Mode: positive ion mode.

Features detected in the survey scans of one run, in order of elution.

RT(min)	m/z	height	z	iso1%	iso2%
17.98	185.913	2.4e1	-	-	-
17.98	422.770	1.6e1	-	-	-
17.99	210.921	6.3e1	-	-	-
17.99	414.736	5.5e1	-	-	-
17.99	156.965	3.6e1	-	-	-
17.99	138.992	1.7e1	-	-	-
18.00	203.394	1.6e1	-	-	-
18.00	105.953	1.5e1	-	-	-
18.00	111.515	1.4e1	-	-	-
18.00	504.744	1.1e1	-	-	-
18.00	171.990	5.9e1	-	-	-
18.00	136.459	1.8e1	-	-	-
18.00	307.847	1.7e1	-	-	-
18.00	122.967	1.4e1	-	-	-
18.01	114.966	7.4e1	-	-	-
18.01	165.443	5.4e1	-	-	-
18.01	148.470	1.3e1	-	-	-
18.02	414.744	5.4e1	-	-	-
18.02	386.822	5.0e1	-	-	-
18.02	110.520	3.0e1	-	-	-
18.02	125.468	2.6e1	-	-	-
18.02	140.949	2.0e1	-	-	-
18.02	183.986	1.9e1	-	-	-
18.03	455.760	3.0e1	-	-	-
18.03	134.473	2.0e1	-	-	-
18.03	235.943	1.7e1	-	-	-
18.04	410.766	4.8e1	-	-	-
18.04	490.714	2.4e1	-	-	-
18.04	153.942	2.3e1	-	-	-
18.04	459.720	1.2e1	-	-	-
18.05	139.961	5.8e1	-	-	-
18.05	109.020	1.8e1	-	-	-
18.05	108.960	1.5e1	-	-	-
18.05	174.452	1.4e1	-	-	-
18.05	115.964	4.5e1	-	-	-
18.05	560.656	1.7e1	-	-	-
18.05	388.835	1.0e1	-	-	-
18.06	126.961	2.3e1	-	-	-
18.06	131.970	2.3e1	-	-	-
18.06	111.518	1.1e1	-	-	-
18.07	259.882	3.6e1	-	-	-
18.07	304.881	2.6e1	-	-	-
18.07	125.968	1.9e1	-	-	-
18.07	294.847	1.6e1	-	-	-
18.07	282.860	1.4e1	-	-	-
18.07	462.729	1.1e1	-	-	-
18.08	310.843	5.7e1	-	-	-
18.08	338.834	4.7e1	-	-	-
18.08	143.965	3.7e1	-	-	-
18.08	301.841	1.3e1	-	-	-
18.09	210.923	3.0e1	-	-	-
18.09	185.912	2.3e1	-	-	-
18.09	194.922	1.6e1	-	-	-
18.10	293.843	6.6e1	-	-	-
18.10	144.933	2.3e1	-	-	-
18.10	318.791	1.2e1	-	-	-
18.11	363.789	3.1e1	-	-	-
18.11	247.861	1.4e1	-	-	-
18.11	311.859	1.8e1	-	-	-
18.11	136.455	1.8e1	-	-	-
18.12	115.968	4.8e1	-	-	-
18.12	412.758	1.6e1	-	-	-
18.13	139.963	6.4e1	-	-	-
18.13	126.965	1.8e1	-	-	-
18.14	140.953	2.6e1	-	-	-
18.16	338.838	4.9e1	-	-	-
18.16	138.988	1.2e1	-	-	-
18.16	263.855	2.5e1	-	-	-
18.16	169.978	1.5e1	-	-	-
18.16	140.996	1.4e1	-	-	-
18.16	112.011	1.2e1	-	-	-
18.16	603.616	1.2e1	-	-	-
18.17	287.884	4.7e1	-	-	-
18.17	350.846	1.2e1	-	-	-
18.18	182.983	7.1e1	-	-	-
18.18	210.917	2.0e1	-	-	-
18.18	416.745	1.3e1	-	-	-
18.19	275.888	2.3e1	-	-	-
18.19	386.826	2.0e1	-	-	-
18.19	185.919	1.4e1	-	-	-
18.19	336.858	1.2e1	-	-	-
18.19	244.868	1.1e1	-	-	-
18.20	293.840	4.6e1	-	-	-
18.21	186.956	5.9e1	-	-	-
18.21	236.941	1.9e1	-	-	-
18.21	137.962	1.1e1	-	-	-
18.22	118.943	1.7e1	-	-	-
18.22	408.776	2.4e1	-	-	-
18.24	260.871	1.2e1	-	-	-
18.25	334.871	3.0e1	-	-	-
18.25	160.972	1.1e1	-	-	-
18.27	135.946	1.2e1	-	-	-
18.27	236.937	1.3e1	-	-	-
18.28	310.850	2.8e1	-	-	-
18.28	263.859	2.4e1	-	-	-
18.29	137.963	1.4e1	-	-	-
18.31	259.873	1.8e1	-	-	-
18.32	126.963	1.2e1	-	-	-
18.33	140.954	1.5e1	-	-	-
18.33	153.946	1.4e1	-	-	-
18.33	131.969	1.3e1	-	-	-
18.35	131.931	1.4e1	-	-	-
18.36	139.960	4.8e1	-	-	-
18.36	117.933	2.6e1	-	-	-
18.37	110.013	1.2e1	-	-	-
18.38	154.962	1.7e1	-	-	-
18.38	115.968	2.4e1	-	-	-
18.38	414.729	1.6e1	-	-	-
18.42	156.965	1.9e1	-	-	-
18.42	235.868	1.5e1	-	-	-
18.43	100.932	2.2e1	-	-	-
18.43	110.018	1.1e1	-	-	-
18.45	145.930	4.6e1	-	-	-
18.47	186.955	3.9e1	-	-	-
18.49	305.886	1.0e1	-	-	-
18.49	262.858	1.0e1	-	-	-
18.50	107.948	1.4e1	-	-	-
18.51	163.938	1.2e1	-	-	-
18.52	118.941	5.3e1	-	-	-
18.53	111.970	1.8e1	-	-	-
18.54	159.963	2.7e1	-	-	-
18.54	338.839	1.7e1	-	-	-
18.55	186.957	3.6e1	-	-	-
18.56	114.963	2.2e1	-	-	-
18.58	115.975	1.2e1	-	-	-
18.58	140.992	1.1e1	-	-	-
18.58	259.880	1.1e1	-	-	-
18.59	146.935	1.9e1	-	-	-
18.63	114.970	1.4e1	-	-	-
18.65	258.881	3.4e1	-	-	-
18.65	118.942	6.7e1	-	-	-
18.66	139.957	2.1e1	-	-	-
18.67	143.955	3.6e1	-	-	-
18.67	100.930	1.9e1	-	-	-
18.68	142.961	3.2e1	-	-	-
18.68	146.938	2.1e1	-	-	-
18.69	115.963	1.5e1	-	-	-
18.70	112.956	1.5e1	-	-	-
18.71	117.933	4.3e1	-	-	-
18.72	117.931	4.5e1	-	-	-
18.73	135.943	2.7e1	-	-	-
18.73	140.997	1.1e1	-	-	-
18.74	145.929	4.6e1	-	-	-
18.76	246.857	1.8e1	-	-	-
18.76	241.879	1.1e1	-	-	-
18.76	262.859	1.3e1	-	-	-
18.77	156.966	1.2e1	-	-	-
18.78	142.956	2.0e1	-	-	-
18.80	114.963	1.7e1	-	-	-
18.82	193.921	2.1e1	-	-	-
18.82	128.950	4.2e1	-	-	-
18.82	143.957	3.8e1	-	-	-
18.83	139.965	2.6e1	-	-	-
18.83	163.938	1.9e1	-	-	-
18.86	100.932	1.7e1	-	-	-
18.86	241.883	1.2e1	-	-	-
18.87	263.857	1.2e1	-	-	-
18.90	145.932	4.5e1	-	-	-
18.92	135.946	3.5e1	-	-	-
18.92	414.730	1.3e1	-	-	-
18.93	114.965	1.3e1	-	-	-
18.94	117.934	4.3e1	-	-	-
18.95	263.863	1.4e1	-	-	-
18.98	135.941	3.3e1	-	-	-
18.99	100.928	1.6e1	-	-	-
18.99	142.956	1.5e1	-	-	-
19.00	146.933	1.8e1	-	-	-
19.03	163.934	2.0e1	-	-	-
19.05	142.962	2.1e1	-	-	-
19.05	193.922	1.4e1	-	-	-
19.08	186.954	3.1e1	-	-	-
19.08	139.962	1.8e1	-	-	-
19.09	146.936	1.8e1	-	-	-
19.09	130.964	4.2e1	-	-	-
19.10	145.929	5.3e1	-	-	-
19.10	128.946	3.2e1	-	-	-
19.12	159.966	1.8e1	-	-	-
19.13	114.969	1.7e1	-	-	-
19.13	142.958	1.4e1	-	-	-
19.13	263.868	1.2e1	-	-	-
19.15	117.934	4.4e1	-	-	-
19.16	163.945	1.9e1	-	-	-
19.16	100.930	1.5e1	-	-	-
19.20	145.930	4.3e1	-	-	-
19.21	143.957	2.7e1	-	-	-
19.23	100.932	1.6e1	-	-	-
19.24	107.950	1.8e1	-	-	-
19.24	258.883	1.2e1	-	-	-
19.26	146.941	1.8e1	-	-	-
19.27	128.949	3.8e1	-	-	-
19.27	130.963	2.7e1	-	-	-
19.28	163.933	1.7e1	-	-	-
19.32	145.927	4.6e1	-	-	-
19.32	195.913	1.3e1	-	-	-
19.35	117.932	3.6e1	-	-	-
19.36	186.959	2.1e1	-	-	-
19.37	107.953	2.7e1	-	-	-
19.38	146.934	2.0e1	-	-	-
19.39	128.950	3.1e1	-	-	-
19.42	145.931	4.1e1	-	-	-
